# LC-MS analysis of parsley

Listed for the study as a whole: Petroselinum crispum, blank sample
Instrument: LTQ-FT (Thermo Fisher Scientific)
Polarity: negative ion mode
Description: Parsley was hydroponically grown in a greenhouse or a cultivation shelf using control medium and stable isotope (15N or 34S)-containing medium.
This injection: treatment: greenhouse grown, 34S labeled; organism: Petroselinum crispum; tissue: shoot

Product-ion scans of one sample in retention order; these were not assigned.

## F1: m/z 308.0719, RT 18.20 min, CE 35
strong (>30%): 254.1482 272.0846 290.1028
medium (5-30%): 128.0342 142.9171 161.8949 179.0829 210.1267
weak (<5%): 233.0411

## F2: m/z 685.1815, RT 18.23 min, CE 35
strong (>30%): 667.2144
medium (5-30%): 521.1046 539.0739 581.1211 625.1390
weak (<5%): 217.1282 303.1065 321.1525 345.0408 362.9393 437.1846

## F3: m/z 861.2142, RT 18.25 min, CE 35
strong (>30%): 647.1747
medium (5-30%): 685.4112

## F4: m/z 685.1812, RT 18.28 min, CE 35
strong (>30%): 667.1124
medium (5-30%): 303.0664 321.1022 521.2104 539.1177 581.1955 625.1171
weak (<5%): 217.0628 345.1272 363.0823

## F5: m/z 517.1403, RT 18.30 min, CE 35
strong (>30%): 176.1201 323.9914 342.1690 389.2134 397.3315 398.2153 429.0607 458.0358 472.2654
medium (5-30%): 307.1935 326.1976 376.0140 497.8723

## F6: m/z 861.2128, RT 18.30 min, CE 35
strong (>30%): 402.8105 645.5168 647.2972 648.3893 685.3168 756.7224 770.5342

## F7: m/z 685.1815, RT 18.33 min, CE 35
strong (>30%): 667.1772
medium (5-30%): 303.1499 321.0354 344.9600 521.2179 539.0372 581.1575 625.2678
weak (<5%): 342.9977 363.1088

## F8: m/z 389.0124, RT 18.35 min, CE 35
strong (>30%): 175.0672
medium (5-30%): 191.0740 342.1706 343.1575
weak (<5%): 114.9557 345.0749 371.0907

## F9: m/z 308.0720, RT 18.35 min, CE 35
strong (>30%): 128.0536 254.0697 272.1110 290.1954
medium (5-30%): 143.0309 161.9805 179.0503 210.1986
weak (<5%): 197.2215 214.9668

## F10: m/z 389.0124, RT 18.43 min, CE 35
strong (>30%): 174.9135
medium (5-30%): 342.1609 343.1525
weak (<5%): 114.9628 190.9707 285.0626 341.1147

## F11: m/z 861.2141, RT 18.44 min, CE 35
strong (>30%): 618.9583 643.3121 647.1290 685.0955
medium (5-30%): 547.1512 774.9466 796.6623

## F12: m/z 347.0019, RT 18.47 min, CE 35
strong (>30%): 175.0018
medium (5-30%): 132.9737 287.0360
weak (<5%): 114.9792 191.0740

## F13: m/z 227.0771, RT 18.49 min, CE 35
strong (>30%): 181.0638
weak (<5%): 183.0146

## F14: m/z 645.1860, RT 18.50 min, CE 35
strong (>30%): 513.2421 567.0738 585.2128
medium (5-30%): 453.1645 603.3279
weak (<5%): 381.1340 407.3467 435.2965 439.2213 469.0394 494.8350 511.2446 525.1548 549.1077 581.2659

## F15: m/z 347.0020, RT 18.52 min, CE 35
strong (>30%): 175.0198
medium (5-30%): 133.0034
weak (<5%): 114.9794 287.0359 329.0502

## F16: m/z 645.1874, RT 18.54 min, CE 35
strong (>30%): 513.2090 585.2137
medium (5-30%): 305.0677 453.2709 471.2691 535.2178 567.2543 603.3438 613.1865
weak (<5%): 381.2147 435.2294 469.0206 481.0443 510.7792 555.1776 581.0573 599.2203 627.1125

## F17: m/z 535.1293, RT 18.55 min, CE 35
strong (>30%): 175.0771 323.1097 359.0117 406.1437
medium (5-30%): 190.9595 212.9776 280.0498 320.8723 352.8588 364.1797 400.1992 404.9622 414.3607 436.9799 472.9479 475.1603 489.1755 499.0145
weak (<5%): 186.8926 192.0561 314.9841 347.0823

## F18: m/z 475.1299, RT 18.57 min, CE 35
strong (>30%): 340.8613 355.2505 385.0545 413.1361 429.0575 457.2649
medium (5-30%): 165.8481 313.9990 337.2491 343.2242 346.1319 358.8859 370.7565 412.0950 415.0626 431.5042

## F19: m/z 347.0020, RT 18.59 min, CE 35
strong (>30%): 175.0712
medium (5-30%): 132.9911
weak (<5%): 114.9285 191.0778 286.9870

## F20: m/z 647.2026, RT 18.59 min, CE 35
strong (>30%): 587.2354 605.2194 615.3084
medium (5-30%): 265.0155 283.0941 379.4441 397.2740 415.2115 434.8945 467.3066 493.3542 511.0794 515.1683 517.9286 529.1504 542.9984 569.2200
weak (<5%): 263.0774 455.1268 470.8396 555.3199 629.3027

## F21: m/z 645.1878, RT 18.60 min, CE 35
strong (>30%): 513.2857 567.1522 585.2245
medium (5-30%): 453.2356 469.1556
weak (<5%): 317.1122 321.0132 381.1506 403.1733 516.0652 535.0633 542.7125 613.3022

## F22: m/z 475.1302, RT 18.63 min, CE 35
strong (>30%): 341.1823 457.0324
medium (5-30%): 294.7805 297.7715 300.9423 303.2836 343.2317 345.1724 346.7851 369.2502 370.9551 385.2762 389.4003 390.9388 402.9855 413.0111 414.9447 431.1447 438.9627 444.9956 456.3298

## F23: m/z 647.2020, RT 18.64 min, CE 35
strong (>30%): 415.2434 587.1599 605.2452 615.1954
medium (5-30%): 265.1946 283.0886 397.2905 470.2513 471.0297 529.3508 555.2213 573.3943
weak (<5%): 305.2238 340.0990 361.8943 377.4221 453.1744 517.0103 561.2010 597.2316 601.1451 629.5849

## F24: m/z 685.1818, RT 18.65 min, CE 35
strong (>30%): 667.2167 668.2194
medium (5-30%): 303.0474 521.2549 522.0919 581.6519 582.3981 625.1421 626.3084
weak (<5%): 199.0764 217.2689 322.0433 343.8892 344.9922 346.1303 363.1033 364.3665 538.9001 539.6808 540.3458

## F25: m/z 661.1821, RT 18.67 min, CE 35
strong (>30%): 471.2467 585.2100 629.2531 643.2462
medium (5-30%): 453.2342 495.1986 513.2245 567.1953 601.2540 619.2875
weak (<5%): 317.1950 381.2151 411.1266 421.1565 435.0244 525.3189 535.1784 569.0637 587.2728 611.1701

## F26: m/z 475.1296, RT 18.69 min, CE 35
strong (>30%): 133.0720 281.1808 328.9017 350.8170 412.4973 456.9629
medium (5-30%): 177.2007 190.8474 298.9315 300.8890 315.9896 325.1486 340.9132 347.1753 357.0590 368.9988 385.0538 429.1101 439.2380 456.1184

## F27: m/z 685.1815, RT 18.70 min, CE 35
strong (>30%): 667.0730 668.1901
medium (5-30%): 303.1784 522.2107 540.1509 581.4885 582.1945 625.2654 626.2115
weak (<5%): 321.1555 346.2496 363.0055 364.1418 437.0233 509.6190 521.2990 539.2271 556.8337

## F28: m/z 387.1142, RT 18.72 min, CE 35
strong (>30%): 341.2067
weak (<5%): 175.0568

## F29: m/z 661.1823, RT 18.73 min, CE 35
strong (>30%): 471.1898 585.3185 629.2256
medium (5-30%): 411.2554 453.2261 513.2825 567.3059 569.1683 601.3323 619.3000 643.2601
weak (<5%): 381.0342 403.1537 495.2275 611.1797 617.2713

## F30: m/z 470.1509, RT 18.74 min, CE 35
strong (>30%): 341.0790
medium (5-30%): 451.8027

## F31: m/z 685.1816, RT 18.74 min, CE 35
strong (>30%): 667.1529 668.2062
medium (5-30%): 321.0246 345.0907 346.1420 363.0048 521.3772 522.2916 581.1015 582.1497 626.1595
weak (<5%): 198.8749 303.0897 322.2787 423.4954 468.4872 479.0992 539.1809 625.1139

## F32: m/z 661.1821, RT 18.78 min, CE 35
strong (>30%): 471.2251 629.2291
medium (5-30%): 453.1915 495.0009 513.2289 567.3618 585.3075 601.3088 619.1124 643.2466
weak (<5%): 411.3369 435.1636 617.3215

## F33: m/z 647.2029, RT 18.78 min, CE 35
strong (>30%): 415.1534 587.3740 605.3168 615.3854
medium (5-30%): 265.0674 283.1004 349.0205 379.2838 471.0227 511.1497 529.3208 555.3224 573.4669 629.2911
weak (<5%): 263.0338 329.1371 391.2424 397.2477 418.9729 469.2331 493.4030 569.1653

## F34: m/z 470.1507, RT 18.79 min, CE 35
strong (>30%): 341.1524 425.0589
medium (5-30%): 295.0809 342.2089 387.0110 452.9786
weak (<5%): 175.0243 315.1202 317.1039 333.3151 379.1489 383.2145 410.9727

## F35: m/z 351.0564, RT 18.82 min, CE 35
strong (>30%): 175.0421 306.9694
medium (5-30%): 261.0651 268.2296 288.9755 305.2050 308.1826 333.1676 333.9167
weak (<5%): 172.1734 189.1628 249.1052 273.0448 319.1408

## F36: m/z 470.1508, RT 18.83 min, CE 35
strong (>30%): 341.0983 424.9719
medium (5-30%): 342.2228 387.1847 410.7650
weak (<5%): 175.0301 297.0742 339.2205 373.1640 382.8247 409.0757 449.4696 453.1830

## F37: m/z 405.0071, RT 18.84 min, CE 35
strong (>30%): 175.0571 191.0895 345.0378
medium (5-30%): 229.0823 246.9975 300.9109 302.8834 313.0472 359.0786 387.4290
weak (<5%): 285.1389 340.9740 343.1610 374.8409

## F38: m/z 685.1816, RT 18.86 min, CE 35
strong (>30%): 667.0715
medium (5-30%): 303.0269 321.1028 362.9832 521.2617 539.0550 581.1482 625.1281
weak (<5%): 344.9739

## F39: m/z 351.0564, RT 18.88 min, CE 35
strong (>30%): 174.9310
medium (5-30%): 126.9980 133.0235 171.2107 201.0237 289.0012 305.1382 306.9870
weak (<5%): 209.0471 235.1726 279.0964 281.2383 291.1591 321.1733 323.2235 333.0448

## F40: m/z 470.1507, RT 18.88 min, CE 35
strong (>30%): 341.1372 425.0237
medium (5-30%): 282.1563 342.0795 387.0544
weak (<5%): 175.0818 295.3122 452.8805

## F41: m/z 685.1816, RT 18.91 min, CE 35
strong (>30%): 667.0962
medium (5-30%): 320.9703 521.1063 539.1530 581.1370 625.1427
weak (<5%): 217.1231 303.1484 345.0204 479.2115

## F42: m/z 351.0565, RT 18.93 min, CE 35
strong (>30%): 174.9859 305.0119 306.8290
medium (5-30%): 100.9806 170.9067 195.0838 209.0617 219.0469 229.0450 244.9895 263.1619 278.8175 281.1779 288.8776 308.1356 320.9273 323.1474 333.0439 334.1391

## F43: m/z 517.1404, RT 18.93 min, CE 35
strong (>30%): 174.9740 326.0465 337.9628 420.2601 457.9731 474.1542 499.9780
medium (5-30%): 176.0438 226.9871 342.2233 351.4249 362.2218 382.0834 383.7328 389.1385 398.1804 472.0887 480.8510

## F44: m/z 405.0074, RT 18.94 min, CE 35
strong (>30%): 175.0205 191.0271 344.9776
medium (5-30%): 229.0846 301.1602 303.0834 313.0793 343.0185 361.0872
weak (<5%): 172.9054 209.0557 243.1598 244.9686 247.1184 257.9566 276.0964 285.0747 314.9628 375.1182 386.9236

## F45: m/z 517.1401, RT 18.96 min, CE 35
strong (>30%): 175.0574
medium (5-30%): 293.1551 499.3712
weak (<5%): 343.0777 350.9936 358.1104 385.0195 388.2538 399.1337 454.0051 455.0699 455.8703 470.6632 472.6567 497.3547

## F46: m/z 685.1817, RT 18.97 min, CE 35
strong (>30%): 667.1256
medium (5-30%): 521.1594 539.0335 581.2062 625.1699
weak (<5%): 216.9381 303.0334 321.0935 345.0016 363.0856 437.1980

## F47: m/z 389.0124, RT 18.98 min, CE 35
strong (>30%): 174.9823
medium (5-30%): 342.0804 343.1658 371.1020
weak (<5%): 115.0154 191.0945 213.0891 285.1181

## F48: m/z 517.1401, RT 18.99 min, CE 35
strong (>30%): 175.1921 342.0999 458.0865 500.2079
medium (5-30%): 281.9236 298.8694 351.8004 371.9484 375.8702 388.0792 388.9374 483.7076

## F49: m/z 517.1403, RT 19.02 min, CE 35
strong (>30%): 174.9928
medium (5-30%): 342.9852 499.1056
weak (<5%): 203.0904 327.2883 388.9502 426.9456 437.2096 438.9797 486.4940

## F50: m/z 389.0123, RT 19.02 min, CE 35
strong (>30%): 175.0505
medium (5-30%): 342.2742 343.1329
weak (<5%): 115.0318 191.1079 212.9272 371.1286

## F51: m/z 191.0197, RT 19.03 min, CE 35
strong (>30%): 110.9144 173.0358
medium (5-30%): 85.0181 93.0001 126.9849 171.0821
weak (<5%): 86.9819 108.9919 128.9676 146.9260 155.0927

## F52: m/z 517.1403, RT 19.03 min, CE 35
strong (>30%): 174.9911 176.0016 219.2025 290.9451 328.0212 344.1691 383.0161 383.9832 389.1011 393.9718 427.9137 458.4066 474.0119 500.2073
medium (5-30%): 295.1946 341.0524 342.1207 390.2183 456.2540

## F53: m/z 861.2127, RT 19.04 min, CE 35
strong (>30%): 647.1132
medium (5-30%): 518.7384 609.1164 684.8967

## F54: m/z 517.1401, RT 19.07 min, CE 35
strong (>30%): 174.9941 342.9349
medium (5-30%): 267.8411 470.9684 473.8644 498.9708
weak (<5%): 186.9257 230.0539 325.2783 337.1834 339.7007 341.1160 341.8106 357.3513 388.1843 401.1079 412.9636 437.1271 469.9208 472.9489

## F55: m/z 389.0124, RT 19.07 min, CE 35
strong (>30%): 175.0501
medium (5-30%): 342.1173 343.1869 370.8284
weak (<5%): 115.0247 191.0462 212.9705 284.9818

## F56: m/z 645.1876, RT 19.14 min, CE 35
strong (>30%): 513.2609 567.1771 585.2574
medium (5-30%): 381.3004 435.2932 453.0923 543.0839 603.3154
weak (<5%): 206.9522 403.2359 409.2853 421.0452 423.3680 463.1719 471.3533 510.9641 535.2368 626.9912

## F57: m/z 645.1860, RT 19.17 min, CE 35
strong (>30%): 513.1532 585.2354
medium (5-30%): 453.0939 567.1740 603.3439
weak (<5%): 343.3227 435.1160 473.0597 541.0777 612.8578

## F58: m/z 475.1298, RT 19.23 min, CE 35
strong (>30%): 385.0211 457.0152
medium (5-30%): 133.0749 175.2076 295.0158 299.2704 301.3238 328.7179 345.2213 346.2767 367.0453 399.0217 412.9005 428.8933 445.0881

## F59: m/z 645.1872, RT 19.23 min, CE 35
strong (>30%): 513.2773 567.2023 585.2009
medium (5-30%): 321.1105 453.2074 525.3842 603.3363
weak (<5%): 381.2442 419.1029 420.9041 423.0043 435.2979 467.1357 481.4399 535.4669 581.2498 613.2663 627.3165

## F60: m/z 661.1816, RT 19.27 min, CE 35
strong (>30%): 471.1752 585.2260 629.2664
medium (5-30%): 403.1392 411.2855 453.2579 513.1050 567.2230 601.2057 619.2852 643.2557
weak (<5%): 381.1622 495.1603 525.3296 535.1265 611.2249
